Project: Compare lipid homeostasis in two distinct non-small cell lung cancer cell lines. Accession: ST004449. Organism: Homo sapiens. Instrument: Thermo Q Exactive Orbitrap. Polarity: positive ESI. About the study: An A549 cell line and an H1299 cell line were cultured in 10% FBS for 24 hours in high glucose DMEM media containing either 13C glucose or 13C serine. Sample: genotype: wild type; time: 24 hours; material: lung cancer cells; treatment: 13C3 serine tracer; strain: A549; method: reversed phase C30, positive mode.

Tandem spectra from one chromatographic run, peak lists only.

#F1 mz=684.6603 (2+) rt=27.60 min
mz=100.1118, intensity=24
mz=101.1154, intensity=12
mz=105.0697, intensity=62
mz=117.0698, intensity=24
mz=131.0853, intensity=32
mz=145.1011, intensity=10
mz=355.2984, intensity=14
mz=356.3035, intensity=12
mz=381.3819, intensity=12
mz=382.3865, intensity=32
mz=383.3898, intensity=42
mz=384.3256, intensity=82
mz=384.3907, intensity=14
mz=385.3285, intensity=100
mz=386.3410, intensity=20
mz=401.3520, intensity=31
mz=402.3542, intensity=31
mz=648.6365, intensity=41

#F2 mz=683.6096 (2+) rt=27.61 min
mz=100.1120, intensity=53
mz=101.1153, intensity=16
mz=105.0696, intensity=33
mz=117.0699, intensity=21
mz=117.1386, intensity=12
mz=131.0853, intensity=25
mz=145.1010, intensity=6
mz=355.2992, intensity=14
mz=364.3585, intensity=11
mz=365.3595, intensity=21
mz=366.3635, intensity=12
mz=381.3830, intensity=37
mz=382.3864, intensity=82
mz=383.3899, intensity=61
mz=384.3250, intensity=100
mz=401.3522, intensity=32
mz=645.6324, intensity=6
mz=647.6350, intensity=76

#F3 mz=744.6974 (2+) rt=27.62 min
mz=59.0605, intensity=9
mz=60.0809, intensity=15
mz=105.0698, intensity=53
mz=117.0698, intensity=8
mz=122.0959, intensity=12
mz=131.0855, intensity=11
mz=145.1011, intensity=5
mz=355.2996, intensity=10
mz=382.3093, intensity=5
mz=384.3256, intensity=68
mz=386.3410, intensity=100
mz=399.3343, intensity=4
mz=401.3521, intensity=36
mz=403.3675, intensity=24
mz=667.6171, intensity=10

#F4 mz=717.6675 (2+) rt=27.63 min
mz=105.0698, intensity=93
mz=117.0698, intensity=14
mz=122.0965, intensity=18
mz=131.0853, intensity=22
mz=355.2996, intensity=16
mz=359.3132, intensity=8
mz=372.3261, intensity=23
mz=382.3108, intensity=24
mz=384.3253, intensity=100
mz=385.3293, intensity=22
mz=386.3423, intensity=23
mz=387.3446, intensity=39
mz=399.3364, intensity=24
mz=400.3195, intensity=12
mz=401.3518, intensity=45
mz=404.3712, intensity=8
mz=417.3473, intensity=32
mz=663.5834, intensity=14

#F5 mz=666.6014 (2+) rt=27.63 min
mz=83.0853, intensity=7
mz=100.1120, intensity=100
mz=101.1153, intensity=17
mz=117.1384, intensity=22
mz=118.1419, intensity=4
mz=364.3574, intensity=10
mz=365.3601, intensity=16
mz=366.3718, intensity=13
mz=367.3762, intensity=15
mz=381.3833, intensity=53
mz=382.3865, intensity=67
mz=383.3990, intensity=54
mz=384.4020, intensity=69
mz=648.6472, intensity=77

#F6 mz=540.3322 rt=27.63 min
mz=51.7774, intensity=61
mz=52.7877, intensity=60
mz=54.4390, intensity=65
mz=58.3534, intensity=58
mz=63.7099, intensity=73
mz=67.2919, intensity=62
mz=80.7848, intensity=71
mz=101.0600, intensity=100
mz=104.1365, intensity=74
mz=138.7527, intensity=95
mz=163.7935, intensity=89

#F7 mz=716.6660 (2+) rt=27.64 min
mz=105.0698, intensity=61
mz=117.0693, intensity=11
mz=122.0965, intensity=6
mz=131.0855, intensity=11
mz=145.1013, intensity=5
mz=355.2997, intensity=12
mz=358.3103, intensity=21
mz=372.3267, intensity=7
mz=375.3344, intensity=6
mz=384.3259, intensity=71
mz=386.3413, intensity=100
mz=387.3441, intensity=9
mz=388.3474, intensity=6
mz=401.3520, intensity=36
mz=403.3680, intensity=24
mz=667.6085, intensity=10

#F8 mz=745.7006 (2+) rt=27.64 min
mz=60.0555, intensity=6
mz=60.0809, intensity=11
mz=105.0697, intensity=48
mz=106.0730, intensity=6
mz=117.0699, intensity=14
mz=122.0962, intensity=8
mz=131.0852, intensity=20
mz=355.2977, intensity=11
mz=367.2984, intensity=5
mz=384.3253, intensity=100
mz=385.3283, intensity=33
mz=386.3412, intensity=40
mz=387.3447, intensity=41
mz=401.3530, intensity=62
mz=402.3566, intensity=14
mz=403.3661, intensity=10
mz=404.3714, intensity=11
mz=665.5958, intensity=22

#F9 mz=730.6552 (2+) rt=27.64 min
mz=105.0698, intensity=45
mz=117.0697, intensity=8
mz=122.0962, intensity=7
mz=131.0855, intensity=11
mz=145.1010, intensity=4
mz=355.2990, intensity=8
mz=367.2991, intensity=4
mz=384.3255, intensity=58
mz=386.3411, intensity=100
mz=401.3521, intensity=27
mz=403.3678, intensity=21
mz=667.6156, intensity=7

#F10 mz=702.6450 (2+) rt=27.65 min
mz=105.0697, intensity=32
mz=106.0730, intensity=7
mz=117.0697, intensity=18
mz=122.0963, intensity=5
mz=131.0854, intensity=19
mz=132.0890, intensity=6
mz=145.1008, intensity=7
mz=159.1164, intensity=5
mz=355.2990, intensity=11
mz=356.3018, intensity=15
mz=358.3088, intensity=10
mz=367.2992, intensity=5
mz=368.3016, intensity=6
mz=384.3257, intensity=78
mz=385.3290, intensity=100
mz=401.3520, intensity=36
mz=402.3554, intensity=46
mz=666.6003, intensity=15

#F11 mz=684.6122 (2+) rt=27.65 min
mz=100.1120, intensity=25
mz=101.1154, intensity=14
mz=105.0698, intensity=48
mz=117.0697, intensity=17
mz=131.0856, intensity=28
mz=355.2985, intensity=11
mz=356.3022, intensity=13
mz=365.3603, intensity=8
mz=381.3826, intensity=8
mz=382.3863, intensity=26
mz=383.3900, intensity=39
mz=384.3258, intensity=70
mz=384.3929, intensity=14
mz=385.3287, intensity=100
mz=386.3406, intensity=17
mz=401.3524, intensity=23
mz=402.3562, intensity=32
mz=648.6383, intensity=41

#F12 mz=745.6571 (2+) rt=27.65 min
mz=60.0808, intensity=10
mz=105.0697, intensity=41
mz=106.0732, intensity=6
mz=117.0696, intensity=9
mz=122.0963, intensity=9
mz=131.0853, intensity=14
mz=145.1011, intensity=6
mz=355.2991, intensity=11
mz=367.2998, intensity=6
mz=384.3253, intensity=100
mz=385.3285, intensity=27
mz=386.3406, intensity=36
mz=387.3448, intensity=42
mz=401.3525, intensity=52
mz=402.3552, intensity=16
mz=403.3680, intensity=9
mz=404.3708, intensity=11
mz=665.5962, intensity=12
